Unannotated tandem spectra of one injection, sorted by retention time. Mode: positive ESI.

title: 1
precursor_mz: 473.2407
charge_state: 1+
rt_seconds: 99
mz: [102.0549, 126.0550, 129.1022, 136.0756, 167.1179, 182.0812, 195.1128, 211.1080, 215.1391, 229.1548, 245.1134, 279.1338, 280.1375, 311.1236, 376.1867, 377.1898, 473.2391]
intensity: [49, 319, 95, 111, 80, 122, 235, 45, 105, 288, 58, 588, 59, 89, 999, 125, 325]

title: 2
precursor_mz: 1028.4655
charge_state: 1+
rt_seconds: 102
mz: [186.1236, 214.1189, 230.1136, 297.1556, 301.1505, 325.1505, 369.1406, 386.1675, 396.1881, 439.1934, 440.1777, 479.1891, 481.2396, 487.2137, 497.1995, 515.2094, 568.2346, 586.2479, 594.2153, 612.2256, 629.2535, 655.2664, 683.2578, 693.2856, 700.3305, 710.3107, 711.2947, 728.3226, 754.3367, 764.3213, 771.3611, 781.3494, 782.3315, 783.3344, 799.3592, 800.3602]
intensity: [166, 173, 999, 186, 512, 289, 97, 120, 193, 124, 234, 106, 98, 168, 231, 274, 150, 198, 133, 371, 189, 147, 211, 203, 234, 131, 550, 364, 204, 273, 202, 239, 659, 126, 476, 104]

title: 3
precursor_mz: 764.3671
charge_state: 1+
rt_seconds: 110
mz: [110.0713, 129.1021, 136.0617, 196.0601, 213.0865, 215.1387, 217.1182, 217.1337, 226.1552, 244.1656, 245.1282, 245.1689, 259.0746, 277.0851, 288.1188, 310.1392, 340.1498, 356.1263, 379.1323, 391.2341, 411.1627, 475.2013, 488.2865, 489.2906, 493.2115, 520.2520, 521.2059, 548.2473, 571.3231, 635.3201, 682.3549, 683.3575, 700.3670, 701.3687, 746.3530, 764.3654]
intensity: [404, 247, 127, 118, 112, 56, 85, 477, 274, 999, 135, 55, 151, 427, 62, 81, 55, 56, 96, 58, 75, 64, 630, 80, 120, 207, 145, 221, 130, 64, 388, 61, 968, 129, 177, 880]

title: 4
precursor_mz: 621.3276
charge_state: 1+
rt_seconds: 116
mz: [126.0549, 129.1022, 136.0759, 195.1128, 213.1234, 310.1760, 407.2289, 408.2323]
intensity: [48, 90, 48, 99, 480, 342, 999, 150]

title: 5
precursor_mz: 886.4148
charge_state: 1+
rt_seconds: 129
mz: [195.1127, 227.1028, 296.1243, 296.1607, 324.1554, 409.2448, 437.2396, 522.2200, 551.2819, 573.2882, 635.3041, 653.3140, 670.3408, 671.3441]
intensity: [44, 57, 47, 51, 275, 73, 150, 75, 72, 52, 54, 136, 999, 188]

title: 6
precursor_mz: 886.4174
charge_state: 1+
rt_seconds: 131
mz: [195.1124, 227.1025, 245.1131, 296.1238, 302.1342, 315.1662, 324.1553, 409.2448, 426.1986, 437.2398, 454.1928, 522.2190, 551.2821, 552.2690, 557.2935, 573.2889, 635.3024, 644.2870, 653.3133, 670.3406, 671.3364]
intensity: [44, 55, 102, 42, 122, 43, 253, 78, 57, 132, 54, 89, 80, 45, 56, 61, 51, 58, 137, 999, 226]

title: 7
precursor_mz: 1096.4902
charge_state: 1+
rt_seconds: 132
mz: [101.0710, 132.1019, 226.0824, 229.1547, 241.0820, 243.1089, 258.1084, 337.1145, 339.2028, 340.1867, 351.1298, 354.1411, 355.1248, 357.2133, 368.1563, 369.1406, 372.1516, 386.1671, 438.1619, 455.1882, 465.1727, 466.1570, 483.1836, 500.2102, 559.1794, 576.2058, 577.1871, 593.2314, 594.2152, 611.2421, 612.2457, 706.2317, 722.2747, 723.2585, 740.2849, 741.2849]
intensity: [110, 230, 109, 425, 238, 333, 252, 139, 307, 165, 114, 250, 209, 98, 179, 562, 207, 194, 141, 100, 205, 299, 571, 354, 103, 96, 91, 98, 384, 999, 137, 94, 97, 381, 764, 114]

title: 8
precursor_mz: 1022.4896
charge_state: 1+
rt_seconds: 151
mz: [129.1024, 229.1545, 263.1392, 283.1402, 369.2160, 396.2247, 397.1834, 415.1941, 440.2252, 456.2101, 470.1894, 477.1732, 493.2406, 495.1835, 512.2098, 513.2142, 592.2355, 603.2670, 697.3267, 777.3182, 782.4163, 794.3421, 879.4340, 890.4004, 907.4243, 908.4277, 925.4389, 926.4459, 965.9353, 1004.4833, 1005.4640, 1022.4896]
intensity: [9, 6, 6, 14, 5, 7, 11, 19, 16, 5, 6, 8, 6, 10, 109, 5, 9, 5, 6, 13, 10, 18, 26, 15, 38, 15, 51, 7, 6, 6, 9, 999]

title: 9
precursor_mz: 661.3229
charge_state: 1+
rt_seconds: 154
mz: [169.1336, 191.0814, 233.1318, 261.1267, 292.1287, 318.1477, 356.1274, 357.1307, 374.1378, 377.2181, 435.2265, 441.2166, 442.2198, 462.2347, 469.2116, 526.2326, 579.3130]
intensity: [57, 185, 273, 97, 46, 40, 999, 96, 49, 57, 47, 287, 42, 62, 73, 77, 51]

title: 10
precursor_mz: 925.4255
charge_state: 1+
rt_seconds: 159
mz: [186.0872, 225.1234, 240.0979, 257.1607, 258.1086, 288.1189, 298.1033, 315.1297, 354.1656, 371.1919, 464.2146, 482.2249, 521.2356, 522.2180, 539.2460, 540.2490, 610.3173]
intensity: [53, 63, 98, 50, 76, 337, 103, 122, 96, 44, 52, 189, 53, 50, 999, 137, 42]

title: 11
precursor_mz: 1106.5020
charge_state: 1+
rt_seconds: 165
mz: [133.0608, 136.0756, 193.0971, 201.0866, 204.0980, 213.0871, 221.0923, 230.1133, 284.1604, 293.1134, 312.1555, 350.1359, 369.1773, 421.1719, 437.2028, 441.1982, 449.2039, 480.2083, 504.2451, 508.2758, 526.2874, 532.2418, 536.2706, 553.2247, 554.2809, 593.2921, 611.3035, 633.2861, 643.2724, 652.2910, 661.2830, 732.3203, 774.3652, 864.3715, 865.3771, 903.4072]
intensity: [134, 211, 198, 137, 154, 999, 351, 202, 545, 229, 764, 356, 433, 271, 261, 166, 128, 144, 317, 199, 177, 264, 205, 147, 175, 290, 127, 141, 133, 140, 578, 375, 177, 798, 232, 131]

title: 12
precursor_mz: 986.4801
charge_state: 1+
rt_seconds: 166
mz: [129.1021, 157.0971, 256.1291, 271.1401, 325.1500, 353.1454, 356.2299, 371.1563, 384.2241, 442.2301, 452.2143, 470.2247, 585.2504, 603.2623, 604.2659, 716.3439]
intensity: [81, 44, 56, 362, 82, 74, 83, 274, 64, 70, 58, 161, 161, 999, 98, 82]

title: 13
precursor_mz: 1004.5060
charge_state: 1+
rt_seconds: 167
mz: [129.1022, 186.1236, 204.1345, 235.1077, 263.1022, 319.1611, 326.1715, 377.1455, 383.1923, 401.2029, 448.2196, 476.2141, 511.2876, 529.2979, 530.3011, 628.3701, 1004.5069]
intensity: [55, 44, 114, 79, 110, 413, 115, 299, 84, 51, 95, 92, 208, 999, 80, 62, 387]

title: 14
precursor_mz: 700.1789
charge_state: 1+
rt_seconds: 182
mz: [229.1548, 346.0358, 347.0434, 364.0463, 408.0608, 428.1465, 482.0521, 522.1404, 529.1244, 546.1519, 547.1353, 564.1628, 565.1662, 700.1774]
intensity: [64, 71, 77, 40, 48, 41, 55, 113, 47, 43, 232, 999, 157, 45]

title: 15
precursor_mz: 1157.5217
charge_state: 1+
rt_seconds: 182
mz: [256.1443, 283.1401, 284.1241, 284.1395, 341.1609, 396.2242, 398.1670, 428.1929, 483.2560, 494.2242, 497.2139, 511.2511, 515.2248, 550.2249, 629.2679, 630.2516, 647.2786, 648.2814, 760.3625]
intensity: [83, 74, 44, 201, 102, 127, 232, 94, 62, 49, 57, 308, 55, 53, 82, 140, 999, 130, 90]

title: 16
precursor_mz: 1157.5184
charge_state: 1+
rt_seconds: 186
mz: [169.0971, 256.1442, 283.1398, 284.1241, 284.1393, 341.1614, 396.2236, 398.1673, 428.1913, 483.2552, 494.2249, 497.2139, 511.2509, 512.2528, 515.2244, 550.2250, 612.2422, 629.2695, 630.2521, 647.2786, 648.2830, 760.3633, 794.3843]
intensity: [43, 101, 78, 56, 188, 95, 121, 248, 89, 62, 68, 57, 330, 61, 76, 52, 56, 106, 161, 999, 148, 114, 43]

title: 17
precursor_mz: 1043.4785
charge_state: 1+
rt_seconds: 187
mz: [256.1444, 283.1401, 284.1240, 284.1392, 341.1610, 368.2292, 381.1404, 396.2243, 398.1670, 428.1928, 436.1829, 466.2290, 483.2560, 494.2239, 511.2511, 512.2545, 515.2251, 533.2354, 534.2383, 646.3192]
intensity: [138, 105, 85, 396, 119, 42, 60, 143, 434, 122, 71, 53, 115, 84, 499, 61, 112, 999, 120, 114]

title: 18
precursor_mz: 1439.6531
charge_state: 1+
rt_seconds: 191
mz: [159.9552, 159.9629, 283.1402, 284.1401, 382.3491, 397.1841, 415.1945, 419.2771, 440.2273, 489.1605, 512.2103, 533.2350, 576.2741, 580.7681, 601.7806, 603.6937, 659.4456, 775.3164, 794.3448, 879.4361, 890.4019, 907.4309, 917.5789, 928.4521, 1199.5820, 1352.6216, 1421.6348, 1439.6539]
intensity: [26, 39, 7, 11, 8, 16, 16, 11, 25, 8, 112, 49, 8, 9, 9, 8, 8, 8, 27, 21, 21, 11, 9, 29, 22, 11, 19, 999]

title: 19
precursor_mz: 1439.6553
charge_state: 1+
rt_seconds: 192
mz: [159.9554, 159.9627, 237.9270, 264.2473, 271.0219, 283.1405, 412.0653, 440.2234, 512.2103, 533.2361, 608.8126, 672.4375, 899.0116, 964.8388, 1199.5801, 1421.6490, 1439.6538]
intensity: [26, 43, 16, 15, 13, 15, 15, 16, 129, 43, 14, 14, 17, 18, 23, 29, 999]

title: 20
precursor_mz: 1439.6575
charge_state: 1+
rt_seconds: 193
mz: [159.9559, 159.9627, 243.0266, 437.7639, 482.6689, 506.5252, 512.2106, 533.2381, 833.7248, 860.8533, 1421.6309, 1439.6536]
intensity: [45, 63, 51, 28, 22, 24, 122, 63, 30, 27, 61, 999]

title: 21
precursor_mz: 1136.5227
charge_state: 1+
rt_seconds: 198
mz: [155.0815, 186.1237, 201.1234, 284.1241, 312.1555, 369.2134, 397.2083, 429.2342, 468.2818, 478.2657, 480.2099, 496.2766, 497.2387, 527.2117, 542.3191, 548.2714, 582.3242, 593.2929, 610.3194, 625.3189, 694.3404, 709.3884, 807.4243, 825.4352, 826.4378, 923.4118, 924.4143]
intensity: [69, 59, 61, 471, 72, 210, 619, 75, 116, 50, 50, 394, 43, 41, 68, 46, 43, 62, 146, 182, 56, 109, 85, 999, 190, 311, 45]

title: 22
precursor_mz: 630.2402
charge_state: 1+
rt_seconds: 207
mz: [231.0764, 232.0800, 232.1080, 233.0921, 276.0978, 384.1190, 412.1139, 413.1171, 494.2245, 574.2144, 630.2407]
intensity: [999, 65, 176, 63, 199, 74, 722, 91, 127, 65, 41]

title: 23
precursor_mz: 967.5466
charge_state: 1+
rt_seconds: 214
mz: [155.0815, 169.0970, 183.1492, 211.1442, 240.1705, 268.1656, 282.1809, 325.1870, 340.1868, 382.2467, 411.2239, 426.2345, 444.2453, 445.2491, 453.2705, 496.3132, 524.3076, 557.3294, 678.3839, 791.4675]
intensity: [77, 45, 108, 78, 40, 149, 49, 109, 168, 45, 480, 71, 999, 96, 173, 242, 320, 100, 65, 99]

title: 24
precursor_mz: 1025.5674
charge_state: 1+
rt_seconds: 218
mz: [245.1128, 342.1812, 355.1609, 427.2699, 455.2654, 472.2920, 486.2709, 554.3341, 555.3295, 583.3239, 584.3268, 653.4019, 682.3926, 753.4656, 781.4607, 782.4642, 827.4298, 828.4321]
intensity: [73, 128, 54, 41, 171, 54, 55, 41, 51, 545, 76, 68, 147, 54, 265, 61, 999, 204]

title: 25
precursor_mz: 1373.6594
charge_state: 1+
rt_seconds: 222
mz: [167.0815, 185.0920, 212.1029, 229.1547, 314.1501, 343.1971, 401.1812, 419.1928, 423.2229, 440.2504, 470.2040, 516.2067, 534.2192, 551.2456, 553.3328, 585.2510, 601.2612, 605.2568, 619.2693, 619.3137, 629.2938, 647.3047, 718.3394, 730.3422, 748.3471, 785.3071, 803.3193, 821.3320, 863.3745, 898.3895, 906.4191, 916.4044, 934.4163]
intensity: [77, 41, 423, 999, 52, 41, 61, 57, 65, 586, 69, 110, 436, 53, 119, 43, 66, 105, 46, 59, 57, 196, 44, 85, 46, 45, 79, 208, 50, 52, 86, 179, 211]

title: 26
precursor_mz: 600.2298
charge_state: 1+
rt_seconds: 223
mz: [216.1133, 217.0970, 231.0765, 232.0800, 276.0979, 368.1241, 396.1191, 397.1223, 480.2094]
intensity: [134, 50, 999, 52, 140, 102, 842, 103, 174]

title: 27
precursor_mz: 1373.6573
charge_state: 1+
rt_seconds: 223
mz: [167.0815, 185.0920, 212.1030, 229.1547, 314.1500, 343.1982, 401.1826, 419.1928, 423.2231, 440.2503, 470.2035, 498.1970, 516.2070, 534.2193, 553.3337, 587.2460, 601.2598, 605.2568, 629.2931, 647.3041, 718.3403, 730.3428, 785.3089, 803.3208, 821.3315, 863.3791, 898.3925, 906.4196, 916.4049, 934.4145]
intensity: [78, 49, 431, 999, 52, 48, 46, 75, 43, 586, 64, 93, 110, 439, 92, 42, 42, 84, 41, 130, 61, 60, 47, 83, 163, 58, 63, 79, 161, 196]

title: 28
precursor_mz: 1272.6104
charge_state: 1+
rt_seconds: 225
mz: [167.0817, 212.1029, 229.1547, 314.1493, 325.1869, 343.1978, 419.1924, 423.2225, 440.2505, 470.2029, 498.1988, 500.2117, 516.2099, 534.2195, 553.3339, 601.2990, 605.2593, 629.2897, 647.3060, 702.2739, 720.2820, 762.3292, 815.3541, 833.3694]
intensity: [61, 481, 999, 48, 45, 105, 47, 44, 658, 58, 47, 89, 153, 324, 55, 42, 44, 55, 113, 59, 82, 49, 103, 176]

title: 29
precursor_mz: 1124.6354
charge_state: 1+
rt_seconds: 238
mz: [102.9439, 120.0807, 342.1812, 344.1817, 427.2697, 453.2140, 454.2297, 455.2653, 472.2920, 486.2706, 554.3328, 555.3293, 566.2946, 583.3237, 584.3275, 653.4025, 654.3983, 682.3917, 753.4631, 781.4606, 782.4628, 827.4324, 926.4976, 927.5016]
intensity: [45, 41, 170, 140, 43, 56, 77, 176, 85, 66, 57, 52, 41, 631, 89, 73, 41, 190, 76, 341, 46, 41, 999, 158]

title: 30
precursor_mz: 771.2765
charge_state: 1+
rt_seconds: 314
mz: [399.0512, 413.0669, 414.0697, 427.0462, 441.0619, 445.0567, 446.0594, 459.0723, 460.0754, 626.2021, 753.2645, 771.2772]
intensity: [434, 549, 50, 143, 146, 954, 89, 999, 124, 42, 47, 850]

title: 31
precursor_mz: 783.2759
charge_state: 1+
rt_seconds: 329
mz: [399.0512, 413.0668, 441.0617, 445.0566, 459.0722, 460.0762, 783.2770]
intensity: [49, 558, 172, 99, 999, 88, 416]

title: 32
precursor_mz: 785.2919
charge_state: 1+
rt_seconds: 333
mz: [399.0511, 413.0668, 414.0700, 441.0615, 445.0565, 459.0722, 460.0751, 785.2928]
intensity: [54, 537, 61, 152, 116, 999, 122, 532]

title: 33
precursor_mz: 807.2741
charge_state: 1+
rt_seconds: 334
mz: [112.9661, 123.0801, 177.0635, 211.1597, 294.0153, 303.1700, 331.1993, 333.2140, 347.2302, 349.2098, 351.2248, 363.2256, 367.2209, 380.0309, 381.9232, 393.0135, 406.0091, 437.0657, 467.0394, 481.0547, 481.0872, 482.0581, 517.3349, 627.8692, 789.2667, 807.2748]
intensity: [5, 9, 8, 6, 6, 5, 15, 27, 14, 111, 7, 34, 8, 11, 6, 7, 6, 8, 38, 128, 9, 18, 6, 6, 8, 999]

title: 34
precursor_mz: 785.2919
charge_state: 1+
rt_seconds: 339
mz: [399.0512, 413.0669, 427.0462, 441.0618, 445.0566, 446.0589, 459.0723, 460.0752, 785.2930]
intensity: [253, 517, 81, 152, 537, 48, 999, 113, 750]

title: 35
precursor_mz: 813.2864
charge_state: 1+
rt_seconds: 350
mz: [399.0510, 413.0668, 414.0695, 427.0456, 441.0617, 445.0566, 446.0587, 459.0723, 460.0749, 813.2877]
intensity: [155, 567, 70, 62, 203, 357, 52, 999, 125, 514]

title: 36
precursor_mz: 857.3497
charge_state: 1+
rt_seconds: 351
mz: [413.0667, 414.0696, 441.0616, 442.0649, 459.0722, 460.0755, 838.3287, 839.3358, 857.3498]
intensity: [461, 71, 178, 46, 999, 197, 54, 114, 799]

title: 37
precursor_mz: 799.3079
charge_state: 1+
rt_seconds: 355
mz: [413.0667, 414.0697, 441.0615, 459.0722, 460.0750, 799.3083]
intensity: [536, 60, 160, 999, 124, 512]

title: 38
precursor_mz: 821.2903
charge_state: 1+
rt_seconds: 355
mz: [345.2146, 347.2301, 363.2254, 364.2292, 365.2411, 381.2367, 419.0537, 453.0597, 481.0544, 482.0569, 821.2904]
intensity: [19, 34, 163, 15, 10, 9, 9, 7, 156, 17, 999]

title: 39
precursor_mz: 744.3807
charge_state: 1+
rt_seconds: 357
mz: [100.0757, 129.1022, 155.0815, 156.1020, 293.2219, 321.2173, 322.2209, 332.1241, 335.2326, 339.2279, 340.2318, 350.1346, 357.2384, 406.1615]
intensity: [161, 715, 219, 131, 61, 999, 98, 237, 66, 503, 50, 47, 200, 110]

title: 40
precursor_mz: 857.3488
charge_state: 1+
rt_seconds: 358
mz: [413.0670, 414.0700, 441.0621, 459.0722, 460.0757, 839.3382, 857.3502]
intensity: [450, 63, 167, 999, 140, 86, 908]

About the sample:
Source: Streptomyces sp.
Mass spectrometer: Q Exactive
Sample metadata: extract: methanol; material: culture extract; medium: ISP-2 agar; time: 14 days; method: C18 reversed phase, positive mode DDA, Q Exactive
Project: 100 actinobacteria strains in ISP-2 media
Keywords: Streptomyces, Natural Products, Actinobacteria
